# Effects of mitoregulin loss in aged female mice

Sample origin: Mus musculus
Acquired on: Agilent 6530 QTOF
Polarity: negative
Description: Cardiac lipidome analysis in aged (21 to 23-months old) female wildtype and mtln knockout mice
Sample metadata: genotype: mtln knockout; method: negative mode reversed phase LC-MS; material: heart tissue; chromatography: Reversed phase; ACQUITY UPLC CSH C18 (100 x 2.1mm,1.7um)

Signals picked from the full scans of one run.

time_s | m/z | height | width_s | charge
686 | 764.5 | 2.9e2 | 6 | -
691 | 691.5 | 3.2e2 | 12 | -
692 | 1493.9 | 5.2e2 | 9 | 1
696 | 696.6 | 5.4e2 | 5 | -
696 | 443.2 | 4.4e2 | 63 | -
702 | 211.9 | 3.5e2 | 6 | -
703 | 147.0 | 2.5e2 | 4 | -
705 | 316.7 | 2.7e2 | 16 | -
708 | 775.5 | 3.0e2 | 6 | -
709 | 691.5 | 2.9e2 | 6 | -
712 | 1521.0 | 3.7e2 | 11 | -
713 | 830.6 | 2.6e2 | 6 | -
720 | 680.7 | 3.8e2 | 6 | -
723 | 760.5 | 4.6e2 | 6 | -
723 | 1395.9 | 4.3e2 | 6 | 1
724 | 722.7 | 4.9e2 | 6 | -
725 | 586.3 | 3.9e2 | 42 | -
725 | 775.5 | 2.4e2 | 5 | -
725 | 772.5 | 3.2e2 | 10 | -
725 | 887.5 | 2.9e2 | 4 | -
726 | 830.6 | 3.1e2 | 6 | -
727 | 776.5 | 3.2e2 | 8 | -
728 | 711.0 | 3.1e2 | 5 | -
728 | 710.5 | 3.5e2 | 6 | -
731 | 1156.3 | 3.5e2 | 3 | -
742 | 1520.0 | 4.1e2 | 9 | 1
744 | 762.0 | 3.8e2 | 6 | -
745 | 761.5 | 4.3e2 | 6 | -
747 | 887.5 | 3.5e2 | 11 | -
748 | 691.5 | 2.9e2 | 4 | -
748 | 776.5 | 2.7e2 | 6 | -
750 | 792.5 | 4.2e2 | 23 | -
750 | 772.5 | 2.4e2 | 8 | -
751 | 855.6 | 3.1e2 | 10 | -
751 | 778.6 | 2.7e2 | 11 | -
752 | 1398.9 | 2.8e2 | 4 | -
752 | 830.6 | 3.0e2 | 15 | -
761 | 862.7 | 5.1e2 | 11 | -
762 | 1188.4 | 4.5e2 | 4 | -
763 | 863.7 | 3.1e2 | 8 | -
